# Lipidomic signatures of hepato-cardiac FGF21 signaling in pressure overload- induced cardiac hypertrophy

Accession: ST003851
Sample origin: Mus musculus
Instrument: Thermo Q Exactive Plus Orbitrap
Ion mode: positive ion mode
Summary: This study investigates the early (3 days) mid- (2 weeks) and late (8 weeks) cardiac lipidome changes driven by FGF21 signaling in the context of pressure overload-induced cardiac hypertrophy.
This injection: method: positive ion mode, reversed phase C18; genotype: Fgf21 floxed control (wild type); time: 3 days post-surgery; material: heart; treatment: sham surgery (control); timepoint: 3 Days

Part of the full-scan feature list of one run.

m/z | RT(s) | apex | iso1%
195.1227 | 9 | 1.5e5 | -
195.1227 | 13 | 1.6e5 | -
227.2059 | 31 | 1.3e6 | -
213.1903 | 31 | 9.7e5 | -
252.2277 | 31 | 3.2e5 | -
238.2124 | 31 | 2.3e5 | -
258.1694 | 32 | 2.6e5 | -
187.1438 | 34 | 1.9e6 | -
432.2795 | 34 | 1.2e6 | -
328.1958 | 34 | 8.2e5 | -
302.1954 | 34 | 7.9e5 | -
372.2220 | 34 | 6.5e5 | -
151.0962 | 34 | 6.4e5 | -
158.1537 | 34 | 5.5e5 | -
226.1586 | 34 | 4.8e5 | -
284.1697 | 34 | 4.8e5 | -
298.1853 | 34 | 3.3e5 | -
326.2167 | 34 | 1.9e5 | -
164.1068 | 34 | 1.5e5 | -
488.3035 | 34 | 1.1e5 | -
325.2009 | 34 | 9.0e4 | -
171.0667 | 36 | 1.6e6 | -
288.2162 | 36 | 1.4e6 | -
152.0358 | 36 | 1.3e6 | -
330.2267 | 36 | 1.1e6 | -
169.0457 | 36 | 6.3e5 | -
180.1380 | 36 | 4.5e5 | -
198.1849 | 36 | 4.5e5 | -
222.1484 | 36 | 3.8e5 | -
332.2425 | 36 | 3.5e5 | -
344.2423 | 36 | 3.3e5 | -
302.2319 | 36 | 2.8e5 | -
211.1326 | 36 | 2.5e5 | -
238.1433 | 36 | 2.0e5 | -
356.2425 | 36 | 2.0e5 | -
162.1275 | 36 | 1.8e5 | -
167.1066 | 36 | 1.7e5 | -
180.1017 | 36 | 1.4e5 | -
444.2949 | 36 | 1.2e5 | -
198.1486 | 36 | 1.2e5 | -
328.2114 | 36 | 1.2e5 | -
227.1273 | 36 | 1.1e5 | -
181.1221 | 36 | 1.1e5 | -
165.0908 | 36 | 1.1e5 | -
189.0969 | 38 | 1.9e6 | -
309.2265 | 38 | 9.8e5 | -
376.2679 | 38 | 8.5e5 | -
188.0765 | 38 | 7.6e5 | -
358.2581 | 38 | 6.5e5 | -
174.1598 | 38 | 6.4e5 | -
286.2370 | 38 | 3.0e5 | -
226.1797 | 38 | 2.9e5 | -
156.1493 | 38 | 2.9e5 | -
328.2476 | 38 | 2.8e5 | -
360.2890 | 38 | 2.7e5 | -
338.2529 | 38 | 2.0e5 | -
443.3395 | 38 | 2.0e5 | -
195.1377 | 38 | 1.9e5 | -
370.2582 | 38 | 1.7e5 | -
372.2737 | 38 | 1.7e5 | -
358.2218 | 38 | 1.4e5 | -
244.1902 | 38 | 1.4e5 | -
346.2581 | 38 | 1.0e5 | -
253.1430 | 38 | 8.7e4 | -
267.1587 | 38 | 8.5e4 | -
239.1638 | 38 | 8.3e4 | -
389.2535 | 40 | 1.5e6 | -
228.1955 | 40 | 1.3e6 | -
384.2740 | 40 | 1.2e6 | -
340.2477 | 40 | 6.7e5 | -
718.4597 | 40 | 5.9e5 | -
540.0286 | 40 | 5.5e5 | 97
360.2739 | 40 | 5.3e5 | -
809.5391 | 40 | 3.2e5 | 101
479.3085 | 40 | 3.0e5 | -
405.5235 | 40 | 2.1e5 | -
166.1225 | 40 | 1.5e5 | -
423.9543 | 40 | 1.4e5 | -
304.2112 | 40 | 1.2e5 | -
253.1794 | 40 | 9.9e4 | -
342.2633 | 42 | 1.7e6 | -
362.2682 | 42 | 9.6e5 | -
329.0047 | 42 | 2.2e5 | -
330.2633 | 42 | 1.7e5 | -
314.1955 | 42 | 1.5e5 | -
255.1586 | 42 | 1.4e5 | -
255.1949 | 42 | 9.9e4 | -
354.2633 | 42 | 9.7e4 | -
374.2893 | 42 | 8.8e4 | -
314.2682 | 42 | 8.5e4 | -
414.3207 | 44 | 1.2e6 | 27
392.2786 | 44 | 9.9e5 | -
386.2895 | 44 | 9.1e5 | -
616.4626 | 44 | 3.8e5 | -
476.3183 | 44 | 1.9e5 | -
386.2531 | 44 | 1.8e5 | -
362.2893 | 44 | 1.4e5 | -
223.1689 | 44 | 8.6e4 | -
412.3050 | 46 | 1.2e6 | -
348.3252 | 46 | 1.0e6 | 24
356.2788 | 46 | 4.9e5 | -
209.1533 | 46 | 2.9e5 | -
634.7553 | 46 | 2.4e5 | -
430.2788 | 46 | 1.2e5 | -
233.1492 | 46 | 8.1e4 | -
394.2946 | 48 | 1.3e6 | -
388.3051 | 48 | 1.1e6 | -
438.3209 | 48 | 2.9e5 | -
297.2419 | 48 | 1.3e5 | -
295.2261 | 48 | 9.8e4 | -
404.3152 | 48 | 8.1e4 | -
358.2946 | 50 | 6.4e5 | -
420.3104 | 50 | 3.3e5 | 24
454.3886 | 50 | 3.2e5 | -
400.2687 | 50 | 1.9e5 | -
272.2578 | 50 | 1.5e5 | -
578.0390 | 52 | 1.1e6 | 93
408.3468 | 52 | 9.2e5 | -
388.2115 | 52 | 8.9e5 | -
163.0752 | 52 | 8.8e5 | -
321.2419 | 52 | 5.2e5 | -
230.2475 | 52 | 4.6e5 | -
319.2263 | 52 | 3.6e5 | -
382.2948 | 52 | 3.6e5 | -
366.2998 | 52 | 2.3e5 | -
406.3310 | 52 | 1.7e5 | -
277.1793 | 52 | 1.4e5 | -
256.2630 | 52 | 1.3e5 | -
364.2839 | 52 | 9.0e4 | -
380.3152 | 52 | 7.8e4 | -
402.3207 | 52 | 7.7e4 | -
318.3149 | 52 | 7.5e4 | -
410.3257 | 52 | 7.5e4 | -
866.5551 | 54 | 6.6e5 | 107
518.3240 | 54 | 5.6e5 | -
436.3053 | 54 | 3.9e5 | -
433.7810 | 54 | 3.5e5 | -
362.3047 | 54 | 2.8e5 | -
660.4888 | 54 | 2.1e5 | -
327.2526 | 54 | 1.4e5 | -
704.5148 | 54 | 1.3e5 | -
374.3407 | 56 | 1.4e6 | 29
399.2497 | 56 | 9.3e5 | -
486.3547 | 56 | 6.1e5 | -
280.2628 | 56 | 3.8e5 | -
528.4099 | 56 | 3.0e5 | -
572.4357 | 56 | 2.9e5 | -
500.3704 | 56 | 2.8e5 | -
384.3101 | 56 | 2.7e5 | -
390.3207 | 56 | 2.6e5 | -
388.3204 | 56 | 1.8e5 | -
296.2578 | 56 | 1.7e5 | -
404.3363 | 56 | 1.4e5 | -
269.2469 | 56 | 1.3e5 | -
456.3942 | 56 | 7.1e4 | -
422.3256 | 58 | 1.5e6 | 25
510.2823 | 58 | 1.2e6 | 20
205.0856 | 58 | 7.9e5 | -
440.3573 | 58 | 4.9e5 | -
484.3837 | 58 | 4.2e5 | -
376.3564 | 58 | 3.8e5 | -
385.2728 | 58 | 3.7e5 | -
184.0731 | 58 | 3.1e5 | -
357.2989 | 58 | 2.1e5 | -
184.0708 | 58 | 1.9e5 | -
466.3519 | 58 | 1.6e5 | -
380.2787 | 58 | 1.5e5 | -
446.3832 | 58 | 1.2e5 | -
418.3520 | 60 | 1.8e6 | 26
314.3046 | 60 | 1.5e6 | -
494.3234 | 60 | 1.2e6 | 22
355.2833 | 60 | 1.1e6 | 22
396.3313 | 60 | 5.8e5 | -
432.3674 | 60 | 5.5e5 | -
344.3150 | 60 | 4.3e5 | -
242.2836 | 60 | 4.2e5 | -
417.3317 | 60 | 4.2e5 | -
400.3049 | 60 | 2.9e5 | -
428.3362 | 60 | 2.2e5 | -
542.4261 | 60 | 2.0e5 | -
316.2839 | 60 | 1.4e5 | -
460.3988 | 60 | 1.4e5 | -
482.4195 | 60 | 1.3e5 | -
242.2587 | 60 | 7.8e4 | -
279.2313 | 60 | 7.1e4 | -
722.5040 | 63 | 1.1e6 | 39
542.3211 | 63 | 8.7e5 | -
386.3256 | 63 | 5.5e5 | 26
588.3138 | 63 | 3.2e5 | -
352.3048 | 63 | 2.6e5 | -
380.3360 | 63 | 2.0e5 | -
498.3996 | 63 | 1.6e5 | -
339.2880 | 63 | 1.5e5 | -
336.3091 | 63 | 1.5e5 | -
422.3837 | 63 | 7.4e4 | -
340.3197 | 65 | 1.7e6 | -
781.9811 | 65 | 7.3e5 | -
672.4313 | 65 | 4.5e5 | 116
521.9902 | 65 | 4.2e5 | -
504.8260 | 65 | 3.4e5 | -
448.2897 | 65 | 2.5e5 | -
504.5749 | 65 | 2.3e5 | 64
1008.1436 | 65 | 1.9e5 | 119
604.3603 | 65 | 9.8e4 | -
492.3669 | 65 | 7.9e4 | -
346.3461 | 65 | 7.4e4 | -
546.3552 | 65 | 1.9e6 | 28
303.2311 | 65 | 1.4e6 | 23
474.3569 | 65 | 1.2e6 | 30
390.3358 | 65 | 8.8e5 | -
482.3232 | 65 | 6.9e5 | -
404.3515 | 65 | 3.1e5 | -
348.2889 | 65 | 2.9e5 | -
258.2786 | 65 | 2.6e5 | -
384.3462 | 65 | 1.4e5 | -
410.3470 | 65 | 1.2e5 | -
376.3199 | 65 | 9.3e4 | -
241.2464 | 65 | 7.1e4 | -
736.4838 | 67 | 7.8e5 | -
574.4308 | 67 | 2.7e5 | -
662.4469 | 67 | 1.3e5 | -
287.2362 | 67 | 1.2e5 | -
167.0129 | 67 | 1.1e5 | -
284.2941 | 67 | 9.4e4 | -
358.3309 | 67 | 9.0e4 | -
330.2999 | 67 | 8.0e4 | -
737.5667 | 67 | 7.8e4 | -
486.3786 | 69 | 1.2e6 | -
692.4578 | 69 | 1.1e6 | 38
305.2468 | 69 | 1.0e6 | 21
530.4048 | 69 | 6.1e5 | -
392.3517 | 69 | 5.8e5 | 28
326.3776 | 69 | 4.4e5 | -
350.3047 | 69 | 3.4e5 | -
406.3674 | 69 | 2.6e5 | -
618.4207 | 69 | 2.0e5 | -
508.3392 | 69 | 1.8e5 | -
648.4317 | 70 | 1.7e6 | 36
282.2786 | 70 | 1.2e6 | -
450.3573 | 70 | 5.7e5 | 30
574.3945 | 70 | 4.6e5 | -
397.2943 | 70 | 2.8e5 | -
484.3988 | 70 | 2.7e5 | -
500.3938 | 70 | 2.4e5 | -
496.4201 | 70 | 8.7e4 | -
414.3209 | 72 | 1.5e6 | 24
567.3635 | 72 | 9.4e5 | 55
412.3414 | 72 | 3.9e5 | 25
456.3680 | 72 | 2.5e5 | -
375.3210 | 72 | 2.2e5 | -
560.4151 | 72 | 1.3e5 | -
227.1273 | 72 | 1.2e5 | -
632.4362 | 72 | 1.2e5 | -
384.3941 | 72 | 1.0e5 | -
370.2945 | 73 | 1.2e6 | 23
644.4935 | 73 | 1.7e5 | -
572.3703 | 73 | 1.7e5 | -
514.3741 | 73 | 1.1e5 | -
350.3259 | 73 | 7.0e4 | -
560.3782 | 75 | 1.9e6 | 27
580.3597 | 75 | 1.5e6 | 29
284.3304 | 75 | 6.4e5 | -
564.3134 | 75 | 5.6e5 | 36
516.3311 | 75 | 4.5e5 | -
184.0729 | 75 | 4.1e5 | -
478.3281 | 75 | 3.8e5 | -
580.2908 | 75 | 3.7e5 | -
486.3429 | 75 | 3.3e5 | -
600.4663 | 75 | 1.7e5 | -
311.2934 | 75 | 1.4e5 | -
516.3886 | 75 | 1.4e5 | -
355.2882 | 75 | 1.2e5 | -
529.3258 | 77 | 1.6e6 | 34
516.3521 | 77 | 1.4e6 | 30
558.3775 | 77 | 9.4e5 | 45
534.2939 | 77 | 9.2e5 | -
302.3045 | 77 | 7.3e5 | -
600.3880 | 77 | 3.5e5 | -
696.4436 | 77 | 3.2e5 | -
442.3152 | 77 | 2.8e5 | -
544.3831 | 77 | 2.6e5 | -
594.3756 | 77 | 2.3e5 | 34
556.4413 | 77 | 1.9e5 | -
599.2607 | 77 | 1.7e5 | -
702.5349 | 77 | 1.6e5 | -
606.3757 | 77 | 1.5e5 | -
586.3083 | 77 | 7.9e4 | -
616.0489 | 79 | 3.5e5 | 102
512.4148 | 79 | 3.3e5 | -
923.5697 | 79 | 2.5e5 | 103
708.4435 | 79 | 2.2e5 | 38
658.5092 | 79 | 2.0e5 | -
476.3728 | 79 | 1.9e5 | -
590.3805 | 79 | 1.1e5 | -
444.3677 | 80 | 1.5e6 | 27
544.3369 | 80 | 6.5e5 | 26
652.4178 | 80 | 5.7e5 | 35
402.3568 | 80 | 5.2e5 | -
472.3263 | 80 | 4.9e5 | 27
548.3704 | 80 | 3.7e5 | -
468.3888 | 80 | 3.0e5 | -
614.4832 | 80 | 2.7e5 | 32
398.2896 | 80 | 2.0e5 | -
476.2745 | 80 | 1.6e5 | -
542.4043 | 80 | 1.2e5 | -
575.3700 | 80 | 1.0e5 | 101
360.3105 | 80 | 7.9e4 | -
500.3567 | 81 | 2.3e5 | -
622.3708 | 81 | 1.9e5 | 28
575.6204 | 81 | 1.7e5 | -
446.3834 | 81 | 1.4e5 | -
766.8244 | 81 | 1.4e5 | 119
705.7703 | 81 | 9.3e4 | 155
618.4208 | 81 | 8.2e4 | -
608.3923 | 82 | 8.8e5 | 32
425.2663 | 82 | 3.6e5 | 23
424.3630 | 82 | 3.5e5 | 21
403.2837 | 82 | 3.4e5 | 27
270.3150 | 82 | 2.8e5 | -
570.4573 | 82 | 2.6e5 | 29
336.3253 | 82 | 2.4e5 | -
195.1224 | 82 | 1.8e5 | -
399.3942 | 82 | 1.3e5 | -
540.3658 | 83 | 5.8e5 | 27
273.2280 | 83 | 2.1e5 | -
646.4076 | 83 | 2.1e5 | 40
420.3106 | 83 | 1.8e5 | -
622.4074 | 83 | 1.0e5 | -
480.3084 | 84 | 1.1e6 | 24
352.3206 | 84 | 4.6e5 | -
414.3573 | 84 | 4.1e5 | 27
324.2891 | 84 | 3.0e5 | -
526.4310 | 84 | 2.9e5 | 24
542.4413 | 84 | 2.9e5 | -
439.4252 | 84 | 2.0e5 | -
658.4074 | 84 | 1.7e5 | -
380.3364 | 84 | 1.7e5 | -
470.3837 | 84 | 1.5e5 | -
397.3782 | 84 | 1.2e5 | -
273.2208 | 84 | 8.8e4 | -
428.2999 | 84 | 8.4e4 | -
453.4409 | 84 | 7.1e4 | -
480.3443 | 85 | 1.6e6 | 26
564.3659 | 85 | 8.5e5 | 30
710.3941 | 85 | 3.3e5 | 39
695.3579 | 85 | 3.0e5 | 36
752.4045 | 85 | 1.2e5 | -
659.2867 | 85 | 1.1e5 | -
637.3051 | 87 | 1.5e6 | 34
738.4255 | 87 | 1.3e6 | 44
696.3784 | 87 | 1.1e6 | 39
452.3730 | 87 | 3.7e5 | 28
681.3426 | 87 | 3.4e5 | -
482.4047 | 87 | 2.6e5 | 24
668.3472 | 87 | 7.8e4 | -
336.3101 | 87 | 7.6e4 | -
790.5305 | 87 | 7.1e4 | -
520.3399 | 88 | 6.6e5 | 30
482.3605 | 90 | 1.2e6 | 25
532.3379 | 90 | 1.2e5 | -
746.5049 | 90 | 1.1e5 | -
412.3784 | 90 | 8.5e5 | 27
323.2401 | 90 | 1.8e5 | -
486.3942 | 90 | 1.5e5 | -
506.3607 | 90 | 1.3e5 | -
420.3317 | 90 | 1.0e5 | -
460.2796 | 91 | 1.3e5 | -
660.4238 | 91 | 7.8e4 | -
286.3100 | 92 | 1.9e5 | 18
708.9538 | 93 | 3.9e5 | 79
356.3522 | 93 | 2.4e5 | 23
702.4794 | 93 | 1.6e5 | 38
423.2593 | 93 | 8.2e4 | -
439.2370 | 93 | 7.7e4 | -
476.3142 | 93 | 3.5e5 | 26
508.3767 | 93 | 2.2e5 | 24
394.3526 | 93 | 1.1e5 | -
504.3448 | 93 | 8.5e4 | -
536.3715 | 93 | 7.2e4 | -
468.3089 | 94 | 1.3e5 | -
275.2368 | 94 | 1.1e5 | -
386.3628 | 95 | 1.8e5 | -
486.2960 | 95 | 8.0e4 | -
464.3138 | 96 | 1.0e6 | 25
658.4531 | 97 | 2.0e5 | 37
354.3364 | 97 | 9.1e4 | -
650.4394 | 97 | 7.3e4 | -
195.1228 | 98 | 1.6e5 | -
686.4393 | 98 | 9.9e4 | 46
664.4191 | 98 | 9.8e4 | -
710.4428 | 99 | 2.0e5 | 120
432.2875 | 99 | 1.7e5 | -
440.3731 | 99 | 1.5e5 | -
533.3343 | 99 | 1.1e5 | -
533.0835 | 99 | 8.9e4 | 68
1065.1610 | 99 | 7.1e4 | 132
614.4266 | 101 | 1.7e5 | 37
300.2893 | 102 | 6.2e5 | 21
382.3675 | 103 | 1.3e5 | -
672.5254 | 103 | 9.4e4 | 41
